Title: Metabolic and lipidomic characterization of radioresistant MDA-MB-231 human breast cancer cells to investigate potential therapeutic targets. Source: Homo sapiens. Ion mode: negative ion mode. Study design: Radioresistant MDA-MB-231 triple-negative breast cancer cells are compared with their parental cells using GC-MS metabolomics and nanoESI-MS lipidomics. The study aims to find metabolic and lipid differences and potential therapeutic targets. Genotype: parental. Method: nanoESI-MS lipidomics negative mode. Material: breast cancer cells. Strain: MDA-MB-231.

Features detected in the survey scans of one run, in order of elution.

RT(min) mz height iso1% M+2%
1.91 511.1 6.3e3 - -
1.91 808.9 4.5e3 - -
1.91 806.5 3.2e3 - -
1.91 748.8 4.4e3 - -
1.91 580.1 4.1e3 - -
1.91 550.4 3.1e3 - -
1.91 589.7 2.8e3 - -
1.92 596.2 5.3e3 - -
1.92 1012.5 2.6e3 68 -
1.92 848.5 2.5e3 - -
1.92 577.9 4.4e3 - -
1.92 597.9 2.8e3 - -
1.92 749.6 2.8e3 - -
1.92 630.4 2.5e3 - -
1.92 523.1 2.4e3 - -
1.92 721.6 2.2e3 - -
1.92 810.9 2.4e3 - -
1.92 814.3 2.3e3 66 -
1.92 812.5 2.3e3 - -
1.93 593.0 3.4e3 - -
1.93 1039.0 2.4e3 - -
1.93 637.0 2.3e3 - -
1.93 1087.0 2.2e3 - -
1.93 538.1 5.8e3 - -
1.93 835.6 5.6e3 - -
1.93 595.4 4.3e3 - -
1.93 606.5 3.9e3 - -
1.93 626.0 2.8e3 - -
1.93 597.9 2.7e3 - -
1.93 1040.7 3.2e3 - -
1.93 1067.9 2.6e3 - -
1.94 791.4 2.6e3 - -
1.94 1087.5 2.5e3 - -
1.94 1059.6 2.2e3 70 -
1.94 748.9 2.2e3 75 -
1.94 818.4 4.3e3 - -
1.94 589.2 4.3e3 - -
1.94 1089.5 2.4e3 - -
1.94 1086.6 2.3e3 72 -
1.94 638.8 2.2e3 - -
1.94 631.1 2.2e3 - -
1.94 592.5 3.8e3 - -
1.94 577.3 2.8e3 - -
1.94 1040.0 2.5e3 - -
1.94 614.7 2.4e3 - -
1.94 1067.1 2.2e3 - -
1.94 791.0 2.2e3 - -
1.94 596.2 5.0e3 - -
1.94 834.5 4.4e3 - -
1.94 745.7 2.5e3 - -
1.95 588.0 5.9e3 - -
1.95 616.0 5.4e3 - -
1.95 784.2 3.6e3 - -
1.95 591.2 3.2e3 - -
1.95 863.7 5.7e3 - -
1.95 750.6 2.6e3 - -
1.95 808.5 4.6e3 - -
1.95 548.2 2.2e3 - -
1.95 1037.3 2.1e3 - -
1.95 508.3 2.6e3 - -
1.96 590.2 4.8e3 - -
1.96 888.6 4.0e3 - -
1.96 776.8 3.2e3 - -
1.96 864.8 2.6e3 - -
1.96 523.2 2.4e3 - -
1.96 607.2 4.4e3 - -
1.96 1039.7 2.3e3 - -
1.96 1061.9 2.2e3 - -
1.96 861.8 3.9e3 - -
1.96 1060.5 2.4e3 - -
1.96 640.1 2.8e3 - -
1.97 789.6 5.2e3 - -
1.97 595.6 3.6e3 - -
1.97 1065.3 3.1e3 - -
1.98 569.4 2.7e3 - -
1.98 844.4 2.2e3 - -
1.98 509.7 4.5e3 - -
1.98 820.5 2.5e3 - -
1.98 578.7 2.2e3 - -
1.98 759.5 4.3e3 - -
